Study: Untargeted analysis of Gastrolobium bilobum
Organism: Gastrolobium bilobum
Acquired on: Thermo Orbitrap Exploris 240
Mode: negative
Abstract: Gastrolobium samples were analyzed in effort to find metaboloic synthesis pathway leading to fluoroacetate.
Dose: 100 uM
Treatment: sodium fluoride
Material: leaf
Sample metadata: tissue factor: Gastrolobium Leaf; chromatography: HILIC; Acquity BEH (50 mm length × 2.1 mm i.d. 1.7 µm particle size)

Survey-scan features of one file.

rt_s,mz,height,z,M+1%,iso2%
76,361.1086,9.0e4,-,-,-
76,323.1349,7.8e4,-,-,-
76,369.1403,5.6e5,1,21,-
76,89.0244,4.9e5,-,-,-
76,359.1114,2.6e5,-,-,-
76,437.1271,2.0e5,-,-,-
76,161.0820,1.8e5,-,-,-
76,228.9996,1.1e5,-,-,-
76,190.8883,6.3e4,-,-,-
77,103.0036,5.0e5,-,-,-
77,360.0549,4.6e5,1,16,-
77,441.1614,4.6e5,1,23,11
77,311.0625,1.5e5,1,32,-
77,284.9316,8.0e4,-,-,-
77,361.0888,5.4e4,-,-,-
77,410.0516,1.2e5,-,-,-
77,427.1456,5.3e4,-,-,-
77,284.0355,3.5e5,-,-,-
77,168.9894,5.3e4,-,-,-
77,308.0625,7.3e4,-,-,-
77,345.9867,5.5e4,-,-,-
77,366.0945,2.4e5,1,17,-
77,179.0384,5.5e4,-,-,-
77,199.9418,1.4e5,-,-,-
77,326.9211,7.6e4,-,-,-
77,261.9417,6.1e4,-,-,-
77,465.1443,6.0e4,-,-,-
77,74.0329,5.6e4,-,-,-
78,235.9185,1.2e5,-,-,-
78,226.8012,7.4e4,-,-,-
78,436.0732,6.0e4,-,-,-
78,288.9653,5.4e5,1,20,-
78,365.0920,5.4e5,-,-,-
78,301.0153,5.2e5,1,11,-
78,233.9357,2.3e5,-,-,-
78,291.0359,2.2e5,-,-,-
78,362.8748,1.7e5,-,-,-
78,388.8899,1.4e5,-,-,-
78,216.9154,1.4e5,-,-,-
78,519.1719,1.3e5,-,-,-
78,283.0422,1.3e5,-,-,-
78,273.0019,1.3e5,-,-,-
78,157.8719,1.3e5,-,-,-
78,201.9969,1.2e5,-,-,-
78,185.0068,9.7e4,-,-,-
78,258.0311,6.3e4,-,-,-
78,208.9122,1.4e5,-,-,-
78,310.9473,1.1e5,-,-,-
78,68.9959,8.7e4,-,-,-
78,232.7639,6.3e4,-,-,-
78,374.8746,5.6e4,-,-,-
78,73.0295,4.3e5,-,-,-
78,59.0138,4.2e5,-,-,-
78,206.9153,4.0e5,-,-,-
78,505.2291,2.1e5,1,32,-
78,274.9497,1.5e5,-,-,-
78,287.9575,1.0e5,-,-,-
78,172.9543,6.5e4,-,-,-
78,491.2133,6.1e4,-,-,-
78,461.1665,1.3e5,-,-,-
78,178.8152,9.4e4,-,-,-
78,327.0570,6.1e4,-,-,-
78,202.0725,5.3e4,-,-,-
78,297.0464,3.8e5,1,20,-
78,231.0122,1.7e5,-,-,-
78,214.9178,1.7e5,-,-,-
78,478.1566,1.6e5,-,-,-
78,218.9444,8.2e4,-,-,-
78,217.9473,7.1e4,-,-,-
78,243.9316,6.8e4,-,-,-
78,214.9489,6.5e4,-,-,-
78,286.9699,5.5e4,-,-,-
78,433.2081,4.0e5,-,-,-
78,257.0280,2.7e5,-,-,-
78,533.1876,7.8e4,-,-,-
78,118.0251,5.8e4,-,-,-
79,257.9473,1.9e5,-,-,-
79,281.0090,6.0e4,-,-,-
79,259.8162,1.8e5,-,-,-
79,277.8608,1.5e5,-,-,-
79,243.8812,1.0e5,-,-,-
79,283.0307,1.0e5,-,-,-
79,227.0562,9.0e4,-,-,-
79,224.8035,9.0e4,-,-,-
79,296.9306,6.4e4,-,-,-
79,89.0244,4.8e5,-,-,-
79,189.0041,4.0e5,1,9,-
79,186.0561,1.9e5,-,-,-
79,241.8843,1.7e5,-,-,-
79,291.1352,1.6e5,-,-,-
79,242.8921,1.4e5,-,-,-
79,269.9110,1.2e5,-,-,-
79,228.8764,6.4e4,-,-,-
79,315.8846,5.5e4,-,-,-
79,229.8656,5.5e4,-,-,-
79,257.8192,4.8e5,-,-,-
79,255.8222,4.7e5,-,-,-
79,245.1296,1.8e5,-,-,-
79,261.8924,1.8e5,-,-,-
79,279.8578,1.6e5,-,-,-
79,299.8662,1.4e5,-,-,-
79,263.8894,1.3e5,-,-,-
79,297.8690,1.2e5,-,-,-
79,197.8080,1.1e5,-,-,-
79,316.7392,9.5e4,-,-,-
79,301.8630,6.3e4,-,-,-
79,202.0179,6.3e4,-,-,-
79,425.1299,6.0e4,-,-,-
79,161.0091,1.4e5,-,-,-
79,252.0726,6.1e4,-,-,-
79,192.8996,1.5e5,-,-,-
79,244.8891,9.0e4,-,-,-
79,227.8686,8.6e4,-,-,-
79,195.8109,7.7e4,-,-,-
79,176.8173,6.7e4,-,-,-
79,159.0299,4.5e5,-,-,-
79,224.0048,2.7e5,-,-,-
79,351.0570,1.4e5,-,-,-
79,343.0802,7.3e4,-,-,-
80,475.1822,3.3e5,-,-,-
80,427.1610,1.2e5,-,-,-
80,366.8572,9.4e4,-,-,-
80,242.0518,7.9e4,-,-,-
80,197.8522,6.6e4,-,-,-
80,189.0768,3.0e5,-,-,-
80,314.1094,2.8e5,1,16,-
80,370.0993,2.2e5,1,20,-
80,492.1722,2.2e5,1,29,-
80,177.0629,8.6e4,-,-,-
80,237.0083,8.5e4,-,-,-
80,297.1192,2.4e5,-,-,-
80,353.1089,1.4e5,-,-,-
80,287.0902,1.1e5,-,-,-
80,242.0154,4.7e5,-,-,-
80,202.9287,1.8e5,-,-,-
80,186.8976,9.4e4,-,-,-
80,304.0298,7.1e4,-,-,-
80,68.0142,6.7e4,-,-,-
80,492.1365,6.3e4,-,-,-
80,215.8805,5.3e4,-,-,-
80,191.8551,3.9e5,-,-,-
80,214.9964,1.9e5,-,-,-
80,205.9942,1.1e5,-,-,-
80,170.8332,1.0e5,-,-,-
80,328.1251,8.8e4,-,-,-
80,195.8552,5.8e4,-,-,-
80,136.8630,4.9e5,-,-,-
80,515.1386,9.0e4,-,-,-
80,208.0615,7.8e4,-,-,-
80,185.8656,2.2e5,-,-,-
80,68.0016,1.3e5,-,-,-
80,146.9660,1.3e5,-,-,-
80,501.0702,7.5e4,-,-,-
80,168.8872,7.0e4,-,-,-
80,166.8332,6.6e4,-,-,-
80,466.1931,6.4e4,-,-,-
81,437.1222,2.9e5,1,25,33
81,141.8681,1.4e5,-,-,-
81,311.1348,1.3e5,-,-,-
81,143.8652,7.6e4,-,-,-
81,505.1564,7.1e4,-,-,-
81,243.8993,6.7e4,-,-,-
81,401.1452,5.6e4,-,-,-
81,253.0315,1.3e5,-,-,-
81,340.8372,1.1e5,-,-,-
81,151.0262,1.1e5,-,-,-
81,138.8602,1.1e5,-,-,-
81,391.1151,7.5e4,-,-,-
81,172.8305,6.8e4,-,-,-
81,453.1980,5.4e4,-,-,-
81,341.8356,1.1e5,-,-,-
81,224.9087,1.1e5,-,-,-
81,348.8590,8.7e4,-,-,-
81,376.8126,8.1e4,-,-,-
81,168.8363,6.5e4,-,-,-
81,215.8686,6.1e4,-,-,-
81,159.8786,5.8e4,-,-,-
81,449.2030,5.6e4,-,-,-
81,87.0087,4.3e5,-,-,-
81,339.8383,3.3e5,-,-,-
81,197.8898,3.0e5,-,-,-
81,336.8588,2.4e5,-,-,-
81,386.8413,2.3e5,-,-,-
81,245.9843,1.3e5,-,-,-
81,287.0016,1.1e5,-,-,-
81,158.8467,9.8e4,-,-,-
81,172.8679,1.6e5,-,-,-
81,293.0128,1.5e5,-,-,-
81,258.9160,1.2e5,-,-,-
81,265.8509,8.2e4,-,-,-
81,388.8414,6.1e4,-,-,-
81,164.8361,5.0e5,-,-,-
81,170.8709,2.4e5,-,-,-
81,199.8869,1.0e5,-,-,-
81,227.0590,8.9e4,-,-,-
81,190.8585,6.5e4,-,-,-
81,202.0732,5.9e4,-,-,-
81,315.8336,5.6e4,-,-,-
81,338.8595,5.5e4,-,-,-
82,497.1674,8.7e4,-,-,-
